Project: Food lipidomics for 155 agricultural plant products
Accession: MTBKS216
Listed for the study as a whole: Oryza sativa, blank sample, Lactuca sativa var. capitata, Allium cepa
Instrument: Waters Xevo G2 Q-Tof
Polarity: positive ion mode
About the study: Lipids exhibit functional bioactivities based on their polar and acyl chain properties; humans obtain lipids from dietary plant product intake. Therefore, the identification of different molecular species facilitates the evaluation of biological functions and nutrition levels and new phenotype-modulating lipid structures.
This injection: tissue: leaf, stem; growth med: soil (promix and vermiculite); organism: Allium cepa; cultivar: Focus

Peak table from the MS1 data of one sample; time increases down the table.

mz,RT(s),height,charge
147.9347,637,7.2e2,-
537.4339,637,2.7e2,-
966.8994,638,4.2e2,-
392.2849,638,3.0e2,-
129.1019,638,5.9e2,-
279.1623,638,5.1e2,-
167.0334,638,4.1e2,-
758.5836,638,4.4e2,-
190.9583,638,6.7e2,-
170.1298,639,9.6e2,-
537.4472,639,4.6e2,-
966.9181,639,3.4e2,-
207.1625,639,3.3e2,-
936.9061,639,4.9e2,-
759.5609,639,3.1e2,-
688.5045,639,3.0e2,-
871.5590,639,1.0e3,-
895.5377,639,3.1e2,-
169.1325,640,2.8e2,-
783.5743,640,4.6e2,-
782.5620,640,4.8e2,-
1129.0757,640,4.7e2,-
1216.9300,640,3.0e2,-
695.4680,640,3.0e2,-
926.8740,640,7.8e2,-
893.5461,640,5.9e2,-
338.3376,640,4.3e2,-
697.4709,641,3.2e2,-
1127.0719,641,1.4e3,-
427.3817,641,3.5e2,-
130.0515,641,3.3e2,-
167.0377,642,6.1e2,-
691.5009,642,3.0e2,-
1218.8976,642,2.6e2,-
758.5668,642,4.8e2,-
1215.9278,642,4.7e2,-
207.1610,642,3.6e2,-
1215.9458,642,5.2e2,-
905.8760,642,4.3e2,1
619.6144,642,2.6e2,-
871.5679,642,1.2e3,-
979.8769,642,1.1e3,-
118.0857,643,5.0e2,-
167.0333,643,3.6e2,-
1129.0531,643,5.4e2,-
893.5194,643,4.0e2,-
978.8218,643,3.5e2,-
894.5343,643,3.4e2,-
962.9096,643,5.6e2,-
690.5017,643,5.0e2,-
536.4450,643,4.7e2,-
1215.9112,643,3.7e2,-
873.5748,643,2.6e2,-
978.8615,644,1.1e3,-
980.8625,644,2.9e2,-
575.5119,644,2.6e2,-
1217.9230,644,5.2e2,-
190.9573,644,7.8e2,-
1129.0743,644,4.7e2,-
171.1485,644,4.4e2,-
872.5977,644,3.1e2,-
688.5002,644,3.4e2,-
872.5600,645,4.3e2,-
824.8129,645,3.2e2,-
169.0879,645,2.7e2,-
978.8841,645,5.4e2,-
536.4387,645,4.3e2,-
937.8798,645,4.3e2,-
338.3384,645,3.8e2,-
962.9328,645,3.1e2,-
118.0875,646,3.6e2,-
894.5360,646,5.0e2,-
149.9325,646,1.2e3,-
171.1514,646,5.1e2,-
111.0920,646,5.0e2,-
167.0404,646,3.4e2,-
1234.1161,647,5.5e2,-
892.5248,647,2.6e2,-
149.0244,647,1.1e3,-
392.2892,647,6.2e2,-
872.5827,647,4.6e2,-
759.5805,647,3.9e2,-
129.1025,648,4.9e2,-
780.5532,648,3.0e2,-
190.9596,648,8.0e2,-
149.9280,648,7.1e2,-
715.5076,648,4.5e2,-
782.5594,649,3.6e2,-
1233.0805,649,7.0e2,1
129.1069,649,4.6e2,-
116.1047,649,2.9e2,-
758.5622,650,5.7e2,-
871.5688,650,1.0e3,-
130.0538,650,2.6e2,-
207.1607,650,3.7e2,-
537.4476,650,3.2e2,-
950.9189,651,4.2e2,-
893.5235,651,4.2e2,1
241.2017,651,3.9e2,-
688.4817,651,4.6e2,-
